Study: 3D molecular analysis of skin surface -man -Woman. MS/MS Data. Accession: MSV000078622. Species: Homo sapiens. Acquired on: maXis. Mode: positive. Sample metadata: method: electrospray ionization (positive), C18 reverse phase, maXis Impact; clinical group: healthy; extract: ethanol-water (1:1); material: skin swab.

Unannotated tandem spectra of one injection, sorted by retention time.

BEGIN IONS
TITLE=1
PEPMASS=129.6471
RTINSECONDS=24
110.985 57
113.097 60
113.969 79
114.096 66
116.999 100
119.018 22
END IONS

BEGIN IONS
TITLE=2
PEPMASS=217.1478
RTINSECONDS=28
119.087 94
124.851 7
158.043 72
174.964 73
181.996 79
190.784 100
193.003 40
200.940 73
215.087 63
215.140 81
END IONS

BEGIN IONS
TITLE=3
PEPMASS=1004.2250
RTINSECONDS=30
287.165 5
306.098 47
354.911 27
361.007 56
424.357 73
434.853 38
451.839 25
616.050 31
630.022 26
643.797 29
687.029 35
743.968 13
764.863 55
805.295 13
822.810 37
823.684 38
835.744 43
849.829 45
867.409 14
868.535 44
922.022 37
943.738 10
943.988 100
944.160 40
945.003 32
945.873 34
946.038 43
963.148 30
END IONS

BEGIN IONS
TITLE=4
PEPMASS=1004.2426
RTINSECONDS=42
107.963 26
207.236 16
341.786 45
436.402 23
531.896 50
668.795 19
706.880 44
716.766 20
734.924 22
753.271 32
880.538 33
907.868 35
927.933 22
943.991 100
944.286 8
945.005 60
END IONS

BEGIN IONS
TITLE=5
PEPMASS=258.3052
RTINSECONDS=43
163.149 91
176.930 87
184.117 100
197.074 73
199.132 65
210.899 24
213.999 55
216.209 75
222.151 82
239.151 55
241.158 71
END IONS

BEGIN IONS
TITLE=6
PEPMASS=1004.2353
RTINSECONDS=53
321.925 29
382.077 24
390.918 25
413.148 9
467.533 28
479.898 18
518.198 22
518.923 32
536.886 28
550.682 20
571.792 35
607.591 35
656.177 21
659.317 31
670.941 31
707.820 33
793.224 24
828.863 25
844.317 20
850.185 26
855.735 28
856.317 25
872.259 26
921.872 24
943.986 100
944.996 20
945.210 19
946.034 26
END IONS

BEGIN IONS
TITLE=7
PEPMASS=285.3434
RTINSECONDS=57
121.104 61
144.973 72
149.135 94
158.909 25
166.177 12
173.159 77
177.955 86
187.177 66
188.172 52
194.989 55
195.175 70
229.210 50
233.056 84
237.019 41
243.071 100
243.229 59
254.762 47
257.829 31
258.088 41
281.182 63
283.120 64
283.156 66
283.187 52
END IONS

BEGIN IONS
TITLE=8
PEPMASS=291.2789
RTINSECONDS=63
123.043 29
140.106 40
142.121 13
158.117 28
160.132 100
165.017 12
167.988 22
176.977 5
179.069 24
239.978 33
251.034 28
252.230 17
273.217 18
274.225 31
END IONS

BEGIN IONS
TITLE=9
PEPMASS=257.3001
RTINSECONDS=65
122.067 65
123.845 32
136.906 60
153.068 65
153.164 70
169.013 32
181.064 86
190.881 56
193.001 65
197.117 93
207.137 82
211.114 74
216.011 67
217.964 84
221.027 46
237.083 86
237.933 100
237.957 35
239.174 72
242.017 65
247.073 86
255.162 74
END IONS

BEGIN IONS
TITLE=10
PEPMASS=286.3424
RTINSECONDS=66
133.949 84
133.997 18
134.057 15
173.815 42
181.168 100
186.038 25
195.172 72
215.100 31
223.992 52
225.107 32
229.114 49
238.095 44
239.870 58
243.229 25
256.948 73
282.919 69
284.189 38
284.290 24
END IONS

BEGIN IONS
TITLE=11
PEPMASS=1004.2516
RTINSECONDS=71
381.290 28
720.452 24
779.660 5
780.443 13
810.248 24
812.668 11
841.799 18
867.237 24
873.166 21
885.901 25
927.629 9
928.933 22
929.582 35
931.810 23
941.334 20
943.460 7
943.984 100
944.985 13
945.136 11
945.533 11
945.943 15
946.006 10
947.009 15
END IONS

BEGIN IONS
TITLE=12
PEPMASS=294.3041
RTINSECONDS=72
97.065 30
160.136 100
160.972 29
161.134 24
161.179 18
195.100 34
207.980 23
210.025 27
212.899 23
212.925 10
235.999 25
240.042 32
292.158 16
END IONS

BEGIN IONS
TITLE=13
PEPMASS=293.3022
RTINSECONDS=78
100.077 35
123.040 19
139.047 37
143.126 24
160.135 100
161.146 22
165.057 31
181.946 47
226.962 33
227.067 22
231.024 32
240.983 57
255.276 38
273.212 39
274.227 32
291.085 68
291.220 36
END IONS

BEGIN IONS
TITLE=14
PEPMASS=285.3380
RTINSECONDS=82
97.973 68
111.120 67
117.114 75
122.007 82
135.119 81
149.138 68
164.034 100
173.149 61
176.094 84
193.990 74
195.996 96
223.037 77
228.121 60
237.009 47
242.776 72
244.932 54
244.985 72
247.240 89
248.235 46
265.247 75
266.256 79
267.140 51
268.964 58
283.063 77
283.107 51
283.147 84
283.265 53
283.301 46
END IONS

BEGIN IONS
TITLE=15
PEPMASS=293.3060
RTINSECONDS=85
89.030 14
102.104 15
104.881 21
123.039 16
124.042 12
139.039 13
140.107 21
158.112 16
159.848 10
160.133 100
161.139 31
166.059 10
181.133 14
200.927 8
207.057 14
218.084 11
224.931 17
233.086 13
235.095 16
235.904 11
243.169 13
244.976 15
247.104 11
255.142 11
272.080 11
273.214 47
289.921 18
291.087 15
END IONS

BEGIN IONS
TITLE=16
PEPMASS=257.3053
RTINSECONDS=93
134.941 100
178.915 79
195.002 40
195.189 40
215.244 9
215.877 81
221.115 83
227.986 26
237.208 75
239.195 77
240.147 45
255.123 64
END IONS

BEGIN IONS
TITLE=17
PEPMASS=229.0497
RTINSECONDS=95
74.997 27
100.969 45
112.950 33
128.950 39
151.044 28
151.144 27
157.989 71
161.966 33
178.014 44
186.954 100
187.997 32
189.951 28
190.964 22
191.151 28
195.028 47
195.907 42
197.003 39
209.939 20
227.091 38
END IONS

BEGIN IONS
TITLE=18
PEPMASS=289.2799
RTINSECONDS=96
98.095 33
110.946 22
116.108 24
123.043 31
140.107 38
156.978 22
185.981 12
207.952 24
273.214 100
END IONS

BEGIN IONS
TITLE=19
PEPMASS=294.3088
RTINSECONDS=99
99.098 33
102.100 51
116.106 41
124.009 17
126.003 44
142.126 37
143.127 52
160.134 100
161.134 39
162.136 20
176.932 30
177.062 63
206.016 40
229.955 12
249.979 52
272.875 60
277.145 49
279.057 52
287.136 36
END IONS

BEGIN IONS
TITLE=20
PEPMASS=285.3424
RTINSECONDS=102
76.907 100
107.082 62
123.118 61
142.967 61
168.145 67
173.152 58
180.152 33
199.162 51
239.876 45
259.955 38
265.257 79
266.249 65
283.127 44
283.174 50
283.251 80
END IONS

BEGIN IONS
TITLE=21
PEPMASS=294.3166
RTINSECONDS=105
103.051 53
119.036 48
120.935 39
127.095 56
160.134 100
161.136 49
161.164 16
164.009 47
186.084 53
241.046 52
245.010 23
END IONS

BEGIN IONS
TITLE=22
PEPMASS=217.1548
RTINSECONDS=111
78.953 98
109.067 94
125.989 61
144.078 80
146.062 94
180.807 92
186.921 100
199.949 73
END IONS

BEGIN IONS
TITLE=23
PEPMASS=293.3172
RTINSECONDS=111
123.036 22
123.051 20
125.082 16
127.041 15
134.117 19
139.038 26
140.107 16
141.048 26
142.969 17
158.119 21
160.131 100
165.052 14
166.054 20
170.839 18
175.037 22
205.092 19
227.959 17
273.207 13
291.225 19
END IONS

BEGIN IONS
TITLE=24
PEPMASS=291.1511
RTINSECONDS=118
95.052 29
111.049 27
119.049 23
123.045 86
137.023 29
139.038 100
140.105 32
143.994 27
144.107 28
145.047 29
146.115 23
147.047 22
160.136 96
161.058 27
165.054 23
173.991 29
175.034 27
182.053 27
197.104 24
201.865 24
208.064 27
210.967 31
212.029 35
212.055 22
252.167 21
273.215 51
274.225 24
289.132 23
END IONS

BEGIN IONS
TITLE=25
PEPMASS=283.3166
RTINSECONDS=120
75.013 88
125.129 54
139.110 100
151.039 86
161.020 48
170.930 56
173.152 70
177.160 68
181.053 100
181.185 38
223.094 96
237.019 32
245.120 88
247.237 90
249.099 78
263.096 74
266.250 38
281.145 60
END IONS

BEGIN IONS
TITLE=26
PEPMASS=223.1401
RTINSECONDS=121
79.886 22
97.971 25
114.992 18
117.964 13
129.052 22
130.951 21
139.968 19
140.041 16
141.960 100
146.961 17
149.014 19
155.995 20
156.015 21
159.972 16
162.116 10
165.014 12
174.992 20
175.010 30
180.930 17
182.957 19
183.032 24
192.071 9
204.002 28
204.967 20
205.083 27
207.138 21
210.018 23
221.080 23
END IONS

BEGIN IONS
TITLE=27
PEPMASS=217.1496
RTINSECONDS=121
109.064 100
143.935 76
156.953 86
162.905 67
175.000 92
183.101 80
197.951 39
203.871 69
207.175 92
215.062 63
215.115 69
END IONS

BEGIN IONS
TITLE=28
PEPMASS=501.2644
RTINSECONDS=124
150.063 76
185.084 29
242.779 59
281.890 59
303.123 71
310.993 53
321.211 80
339.052 39
374.113 65
399.863 67
433.221 45
439.239 45
441.248 57
441.285 49
441.327 96
453.343 39
462.177 67
462.327 100
498.470 55
498.501 45
499.248 24
END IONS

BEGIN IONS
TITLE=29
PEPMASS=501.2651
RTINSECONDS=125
80.076 56
117.093 51
133.940 100
139.045 70
171.021 54
187.087 54
238.928 59
257.140 54
297.949 51
324.927 54
325.986 29
370.116 79
381.232 40
382.290 54
393.451 67
401.991 57
410.450 32
412.998 43
413.244 70
434.854 35
435.826 27
437.939 48
464.092 76
484.314 51
END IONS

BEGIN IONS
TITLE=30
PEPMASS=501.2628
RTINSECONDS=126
192.861 45
213.027 63
214.998 71
252.945 98
259.068 95
268.723 75
321.925 100
323.233 57
349.048 64
349.100 30
374.956 25
384.179 52
386.891 54
391.240 46
411.229 48
415.258 91
425.942 71
426.012 43
431.037 71
438.960 55
439.098 54
443.307 39
445.224 23
445.879 79
483.194 80
488.343 80
490.875 55
499.155 71
END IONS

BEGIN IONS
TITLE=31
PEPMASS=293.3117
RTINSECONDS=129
83.912 53
98.099 65
102.092 53
116.021 41
117.076 60
123.043 36
141.115 40
142.107 53
158.037 55
159.861 47
160.133 100
161.136 73
224.273 62
234.892 66
235.055 36
236.095 40
238.962 46
249.133 64
269.987 63
273.217 51
274.212 38
275.211 42
275.254 47
277.212 45
281.036 47
291.081 41
291.201 52
291.227 43
END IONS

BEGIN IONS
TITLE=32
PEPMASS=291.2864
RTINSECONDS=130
100.072 55
100.112 42
101.062 44
102.086 41
141.089 44
158.120 42
159.934 36
160.132 100
161.134 48
181.046 33
184.181 49
185.079 55
196.975 75
200.854 47
234.114 73
239.021 47
244.012 45
245.036 40
245.981 38
248.986 72
249.960 40
262.974 47
272.022 35
273.037 34
273.213 56
275.040 52
289.123 48
289.200 47
END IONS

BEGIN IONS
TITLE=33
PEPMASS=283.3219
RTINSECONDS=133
118.038 73
120.125 78
123.043 60
127.033 33
155.181 76
159.004 15
178.035 96
182.070 53
201.865 64
209.128 56
219.017 29
220.074 69
221.069 56
222.082 89
225.090 95
241.980 73
247.243 100
249.146 60
254.213 62
266.049 89
267.092 69
267.157 71
281.134 51
END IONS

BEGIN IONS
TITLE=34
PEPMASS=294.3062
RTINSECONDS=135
122.838 24
142.122 45
160.131 100
161.135 77
171.175 39
177.126 42
180.067 66
191.003 66
207.132 27
220.126 76
237.105 42
250.870 37
252.971 35
256.209 53
263.155 61
268.173 69
271.940 76
275.218 55
279.137 74
279.217 47
END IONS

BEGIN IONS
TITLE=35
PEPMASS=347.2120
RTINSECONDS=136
110.036 22
127.037 7
138.059 16
139.038 14
153.057 27
154.063 27
164.040 18
165.050 18
183.207 15
185.080 100
185.195 8
186.087 15
216.890 10
223.070 16
251.094 12
257.083 20
280.042 8
END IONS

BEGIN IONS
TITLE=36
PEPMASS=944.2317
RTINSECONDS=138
301.070 80
333.121 88
379.917 57
434.972 55
465.127 49
471.219 73
501.140 82
501.176 47
549.520 45
590.969 65
666.716 69
688.456 96
758.001 67
762.193 100
763.479 82
817.199 61
843.479 53
852.588 51
858.018 63
874.082 51
879.137 53
884.958 45
891.167 80
894.122 96
899.652 78
913.619 90
926.870 92
935.371 45
END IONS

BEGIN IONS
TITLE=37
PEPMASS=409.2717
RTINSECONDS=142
117.048 85
140.049 100
199.068 82
257.042 62
259.036 76
261.084 40
309.204 53
319.182 98
323.166 56
341.951 40
343.033 60
361.013 55
394.357 40
END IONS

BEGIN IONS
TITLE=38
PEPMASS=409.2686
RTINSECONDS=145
172.093 76
179.142 83
181.075 39
194.109 69
220.995 43
239.086 44
246.999 70
261.074 59
268.078 96
277.103 100
278.154 67
293.774 78
332.243 72
339.225 91
339.702 35
345.078 61
348.918 59
349.201 65
349.268 74
356.178 89
357.178 76
370.198 94
374.067 81
379.084 91
387.217 72
388.290 69
407.272 61
END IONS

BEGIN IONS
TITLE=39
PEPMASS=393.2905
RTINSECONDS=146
142.091 18
149.024 79
179.059 96
183.030 56
265.102 21
305.098 61
310.089 67
311.152 35
313.018 53
325.204 53
327.886 33
328.186 70
329.178 74
332.036 68
332.167 100
346.121 60
350.168 63
351.969 79
353.965 44
377.299 56
378.181 54
END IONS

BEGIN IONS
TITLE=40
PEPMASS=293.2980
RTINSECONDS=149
96.998 54
99.045 47
153.083 29
160.134 100
166.090 47
210.014 50
226.882 50
231.215 72
235.056 47
235.077 25
252.059 78
259.029 41
260.087 45
261.298 50
269.850 49
270.985 39
273.213 57
274.226 68
277.129 54
291.085 54
291.193 38
END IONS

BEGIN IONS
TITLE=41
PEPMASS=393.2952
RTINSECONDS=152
132.099 52
141.103 87
142.164 48
149.031 49
180.008 47
211.109 39
215.036 71
218.076 33
223.109 51
254.108 54
265.096 51
267.254 38
279.217 34
285.120 37
311.162 44
312.174 39
313.170 52
314.203 52
317.091 29
328.164 46
331.083 23
331.159 16
332.080 51
349.085 47
351.040 68
353.142 42
375.327 61
391.232 100
END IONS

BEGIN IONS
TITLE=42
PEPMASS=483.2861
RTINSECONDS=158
130.056 57
133.055 89
133.988 71
137.061 70
152.068 77
167.066 95
182.048 61
193.057 59
194.112 71
211.080 75
246.974 88
247.052 70
257.916 64
279.097 70
297.111 77
303.082 64
315.111 96
328.102 100
332.032 66
341.152 73
345.061 82
409.201 68
420.081 73
423.223 62
439.273 71
451.177 84
453.195 96
455.074 75
END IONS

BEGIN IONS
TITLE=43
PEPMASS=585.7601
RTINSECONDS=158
131.045 63
160.118 69
161.071 87
186.131 98
188.036 90
217.086 90
307.020 75
309.060 83
326.080 77
333.997 75
339.177 75
341.303 81
343.103 71
344.106 87
352.163 56
356.215 77
378.208 100
468.368 52
482.526 92
489.162 81
495.533 83
497.245 98
528.929 35
537.102 83
539.032 71
550.219 52
554.170 88
583.129 71
END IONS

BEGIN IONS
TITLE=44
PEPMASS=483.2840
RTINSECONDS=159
105.067 46
108.962 49
133.055 62
137.062 48
153.123 56
176.012 52
179.075 71
182.064 71
241.878 48
243.791 65
249.127 45
257.035 51
264.749 51
289.119 45
292.091 48
297.118 52
310.012 50
315.120 100
347.889 46
357.113 63
383.992 46
389.110 49
407.685 52
408.087 58
448.256 57
464.186 54
465.980 46
481.132 56
END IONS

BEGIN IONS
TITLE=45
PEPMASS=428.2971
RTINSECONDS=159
98.976 48
133.032 46
152.054 40
184.071 100
191.041 74
199.112 48
233.111 39
241.108 46
290.111 66
297.678 13
302.258 46
312.881 9
324.225 37
326.029 14
338.185 29
346.039 38
371.186 47
382.267 36
389.027 28
397.825 48
410.410 9
415.282 40
426.275 31
END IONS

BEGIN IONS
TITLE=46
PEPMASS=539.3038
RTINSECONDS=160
107.967 47
167.076 47
213.987 81
227.065 54
233.782 100
237.856 49
261.035 59
265.153 65
281.139 59
283.107 51
283.154 47
287.146 50
289.027 55
306.870 51
347.140 59
375.126 60
378.026 58
387.032 51
392.079 54
392.970 55
399.203 51
405.783 49
406.140 58
452.348 50
489.479 55
499.139 56
502.535 62
537.143 50
END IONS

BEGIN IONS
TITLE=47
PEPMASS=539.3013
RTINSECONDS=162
99.950 78
123.045 63
138.031 80
151.037 78
163.076 64
177.089 58
181.054 61
181.092 56
182.054 67
267.150 55
270.069 56
273.066 78
280.149 75
297.153 53
350.943 53
357.117 100
386.054 56
408.083 59
413.135 70
418.081 53
451.084 55
480.482 75
489.484 95
498.510 67
499.510 81
520.918 64
536.268 52
537.171 55
END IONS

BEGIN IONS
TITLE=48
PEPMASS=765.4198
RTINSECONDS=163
153.051 70
200.242 57
292.999 64
297.111 62
355.100 59
414.982 87
465.104 87
477.851 64
512.248 79
539.133 57
542.938 70
569.200 66
573.181 74
575.298 57
603.215 77
604.205 89
605.208 74
613.998 79
648.832 68
676.990 60
704.092 94
717.216 68
719.082 79
721.138 62
735.088 100
744.224 62
762.279 66
763.214 62
END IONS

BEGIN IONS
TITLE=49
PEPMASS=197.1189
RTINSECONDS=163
121.014 30
125.064 51
125.965 47
130.997 54
140.049 59
153.049 93
154.990 51
155.069 55
156.971 40
158.062 43
159.117 37
165.025 45
165.068 42
169.016 43
170.117 49
170.985 51
175.034 51
178.054 48
181.091 29
195.106 100
END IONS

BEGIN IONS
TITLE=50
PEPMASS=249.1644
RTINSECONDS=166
91.062 57
115.039 55
125.015 68
131.083 59
141.070 54
155.124 76
170.029 60
171.043 100
178.827 45
186.853 45
189.090 54
190.093 56
200.079 48
203.077 60
215.068 49
217.098 50
217.136 72
219.095 55
222.123 50
223.038 59
229.102 46
230.898 65
231.179 59
232.080 49
234.117 46
236.847 59
237.986 57
247.130 48
END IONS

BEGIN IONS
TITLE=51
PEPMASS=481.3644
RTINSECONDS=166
111.049 88
167.073 75
180.086 41
190.981 65
195.075 100
215.068 53
236.143 59
237.123 47
242.036 62
264.742 12
265.147 43
268.156 51
280.135 53
304.147 28
311.099 28
311.131 16
331.050 43
332.101 54
378.254 47
392.122 85
404.073 71
462.195 62
463.239 53
END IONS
